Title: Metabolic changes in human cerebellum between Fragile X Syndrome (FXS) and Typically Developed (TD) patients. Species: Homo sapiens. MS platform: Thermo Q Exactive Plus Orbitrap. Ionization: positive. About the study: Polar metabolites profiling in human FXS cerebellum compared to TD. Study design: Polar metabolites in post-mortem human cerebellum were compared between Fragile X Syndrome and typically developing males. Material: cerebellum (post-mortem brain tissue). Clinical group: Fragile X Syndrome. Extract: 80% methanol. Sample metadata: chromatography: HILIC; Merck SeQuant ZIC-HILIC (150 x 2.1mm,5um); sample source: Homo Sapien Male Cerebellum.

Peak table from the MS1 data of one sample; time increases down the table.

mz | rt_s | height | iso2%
367.134 | 769 | 7.1e4 | -
134.081 | 769 | 3.8e4 | -
366.041 | 769 | 3.5e4 | -
659.900 | 769 | 3.2e4 | -
147.065 | 769 | 2.7e4 | -
87.045 | 769 | 2.6e4 | -
659.669 | 770 | 4.8e4 | -
160.116 | 770 | 2.8e4 | -
247.897 | 770 | 2.8e4 | -
152.107 | 770 | 2.7e4 | -
183.186 | 770 | 1.9e4 | -
302.196 | 770 | 1.8e4 | -
779.608 | 772 | 7.4e4 | -
779.426 | 772 | 4.9e4 | -
533.387 | 772 | 3.8e4 | -
138.091 | 772 | 3.4e4 | -
444.332 | 772 | 2.8e4 | -
107.049 | 772 | 2.6e4 | -
222.149 | 772 | 2.2e4 | -
211.169 | 773 | 2.2e4 | -
704.971 | 775 | 3.1e4 | -
229.236 | 775 | 2.5e4 | -
197.154 | 775 | 2.2e4 | -
158.992 | 776 | 3.1e4 | -
174.112 | 776 | 2.8e4 | -
158.093 | 776 | 2.7e4 | -
258.279 | 776 | 2.1e4 | -
182.009 | 776 | 2.0e4 | -
119.040 | 776 | 1.9e4 | -
219.109 | 778 | 8.2e4 | -
176.116 | 778 | 5.5e4 | -
779.791 | 778 | 4.5e4 | -
779.335 | 778 | 4.3e4 | -
258.939 | 778 | 3.2e4 | -
130.098 | 778 | 2.4e4 | -
119.090 | 778 | 2.3e4 | -
769.241 | 779 | 8.7e4 | -
769.150 | 779 | 6.5e4 | -
134.081 | 779 | 4.4e4 | -
768.968 | 779 | 4.1e4 | -
